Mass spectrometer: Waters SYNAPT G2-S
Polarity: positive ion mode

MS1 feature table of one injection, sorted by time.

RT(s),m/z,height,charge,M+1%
321,126.972,1.2e3,-,-
321,117.935,8.1e2,-,-
321,408.170,5.2e2,-,-
321,270.909,3.6e2,-,-
326,308.186,1.8e3,-,-
326,227.128,1.5e3,-,-
326,142.967,6.5e2,-,-
326,331.209,6.5e2,-,-
326,323.109,5.3e2,-,-
326,287.918,4.3e2,-,-
326,357.095,3.2e2,-,-
326,173.931,3.0e2,-,-
326,131.963,2.9e2,-,-
329,295.153,2.1e3,-,-
329,159.957,1.1e3,-,-
329,209.928,7.5e2,-,-
329,447.129,5.7e2,-,-
329,279.865,4.0e2,-,-
329,216.939,2.2e2,-,-
334,301.075,7.2e2,-,-
334,345.187,6.6e2,-,-
334,373.146,4.1e2,-,-
334,111.969,4.1e2,-,-
334,261.131,3.9e2,-,-
334,221.115,2.8e2,-,-
338,455.067,7.2e2,-,-
342,363.104,2.1e3,-,-
342,269.135,1.3e3,-,-
342,149.060,7.8e2,-,-
346,203.107,1.6e3,-,-
346,289.104,6.9e2,-,-
346,452.196,6.8e2,-,-
346,187.128,3.0e2,-,-
349,117.070,2.1e3,-,-
349,157.102,1.8e3,-,-
349,129.068,1.4e3,-,-
349,169.101,1.4e3,-,-
349,479.151,1.3e3,-,-
349,165.071,1.1e3,-,-
349,152.986,7.2e2,-,-
349,421.148,6.3e2,-,-
349,170.996,5.1e2,-,-
349,281.137,4.8e2,-,-
349,117.960,4.7e2,-,-
354,225.110,1.2e3,-,-
354,309.132,1.1e3,-,-
354,509.272,9.3e2,-,-
354,467.188,8.9e2,-,-
354,205.087,8.5e2,-,-
358,431.188,2.1e3,-,-
358,328.212,1.9e3,-,-
358,180.102,1.6e3,-,-
358,203.070,1.6e3,-,-
358,427.157,1.5e3,-,-
358,236.168,8.9e2,-,-
358,214.987,7.7e2,-,-
358,273.166,6.8e2,-,-
363,105.070,1.8e3,-,-
363,471.220,1.7e3,-,-
363,435.195,1.5e3,-,-
363,501.211,1.1e3,-,-
366,161.097,1.8e3,-,-
366,119.086,1.6e3,-,-
366,235.095,1.5e3,-,-
366,337.164,1.4e3,-,-
366,163.076,1.4e3,-,-
366,217.122,1.3e3,-,-
366,147.080,1.3e3,-,-
366,121.066,6.2e2,-,-
371,189.091,2.0e3,-,-
371,325.128,1.7e3,-,-
371,410.269,1.6e3,-,-
371,429.172,1.4e3,-,-
371,447.163,1.2e3,-,-
371,439.157,1.1e3,-,-
371,344.188,7.3e2,-,-
375,167.107,2.1e3,-,-
375,433.146,1.9e3,-,-
375,195.138,1.9e3,-,-
375,315.178,1.7e3,-,-
375,221.154,1.6e3,-,-
375,319.152,1.5e3,-,-
375,194.118,1.4e3,-,-
375,479.191,1.2e3,-,-
375,499.214,8.5e2,-,-
375,233.153,7.2e2,-,-
378,263.163,1.5e3,-,-
378,395.240,1.4e3,-,-
378,427.194,1.4e3,-,-
378,171.118,1.4e3,-,-
378,493.168,1.4e3,-,-
378,189.127,1.0e3,-,-
378,137.097,9.1e2,-,-
378,323.147,8.5e2,-,-
383,451.157,2.0e3,-,-
383,343.136,1.8e3,-,-
383,283.151,1.3e3,-,-
383,401.213,1.1e3,-,-
383,339.177,1.1e3,-,-
383,509.235,1.0e3,-,-
383,379.175,7.7e2,-,-
387,463.193,2.1e3,-,-
387,397.183,2.0e3,-,-
387,481.204,1.9e3,-,-
387,177.128,1.8e3,-,-
387,335.185,1.8e3,-,-
387,399.201,1.8e3,-,-
387,395.205,1.7e3,-,-
387,163.112,1.7e3,-,-
387,478.206,1.7e3,-,-
387,299.236,1.6e3,-,-
387,413.216,1.6e3,-,-
387,187.149,1.5e3,-,-
387,177.164,1.5e3,-,-
387,130.050,1.5e3,-,-
387,107.086,1.4e3,-,-
387,229.158,1.3e3,-,-
387,135.081,1.3e3,-,-
387,307.152,1.1e3,-,-
387,333.168,1.0e3,-,-
387,211.148,9.1e2,-,-
387,305.174,9.1e2,-,-
387,497.236,8.7e2,-,-
387,275.200,7.8e2,-,-
387,173.096,7.0e2,-,-
391,277.216,1.9e3,-,-
391,449.178,1.8e3,-,-
391,247.170,1.7e3,-,-
391,551.247,1.3e3,-,-
391,185.133,1.2e3,-,-
391,303.159,1.2e3,-,-
391,511.251,1.1e3,-,-
391,377.193,1.0e3,-,-
391,353.195,9.7e2,-,-
391,491.227,8.8e2,-,-
391,241.196,6.9e2,-,-
395,553.261,1.6e3,-,-
395,109.102,1.5e3,-,-
395,467.187,1.2e3,-,-
395,433.182,1.2e3,-,-
395,239.163,1.1e3,-,-
395,423.199,9.7e2,-,-
395,414.269,8.7e2,-,-
395,249.185,8.5e2,-,-
395,333.205,7.1e2,-,-
400,307.190,2.1e3,-,-
400,465.138,1.6e3,-,-
400,207.138,1.3e3,-,-
400,309.167,1.3e3,-,-
400,365.193,1.1e3,-,-
400,539.281,8.4e2,-,-
400,391.209,8.0e2,-,-
403,301.141,2.1e3,-,-
403,118.066,1.8e3,-,-
403,173.133,1.6e3,-,-
403,175.112,1.5e3,-,-
403,521.270,1.4e3,-,-
403,235.170,1.4e3,-,-
403,469.203,1.1e3,-,-
403,329.156,1.0e3,-,-
403,360.217,8.2e2,-,-
403,543.315,7.9e2,-,-
403,509.272,7.0e2,-,-
403,541.296,6.6e2,-,-
403,493.207,6.0e2,-,-
407,147.117,1.9e3,-,-
407,393.224,1.7e3,-,-
407,349.199,1.7e3,-,-
407,649.350,1.4e3,-,-
407,425.215,1.4e3,-,-
407,183.118,1.2e3,-,-
407,205.123,1.2e3,-,-
407,203.143,1.2e3,-,-
407,129.070,8.9e2,-,-
407,347.183,8.8e2,-,-
407,375.214,6.7e2,-,-
407,309.206,6.0e2,-,-
412,265.179,2.0e3,-,-
412,487.228,1.7e3,-,-
412,219.138,1.6e3,-,-
412,213.163,1.1e3,-,-
415,232.997,2.1e3,-,-
415,193.122,2.0e3,-,-
415,291.156,1.7e3,-,-
415,399.326,1.5e3,-,-
415,453.247,6.0e2,-,-
415,493.240,5.9e2,-,-
420,339.269,2.1e3,-,-
420,233.153,2.1e3,-,-
420,523.252,2.0e3,-,-
420,199.148,1.7e3,-,-
420,469.239,1.3e3,-,-
420,531.220,1.2e3,-,-
420,481.238,1.2e3,-,-
420,141.019,1.1e3,-,-
420,563.283,9.7e2,-,-
420,321.258,8.9e2,-,-
420,436.203,7.5e2,-,-
420,365.231,7.0e2,-,-
420,337.199,6.4e2,-,-
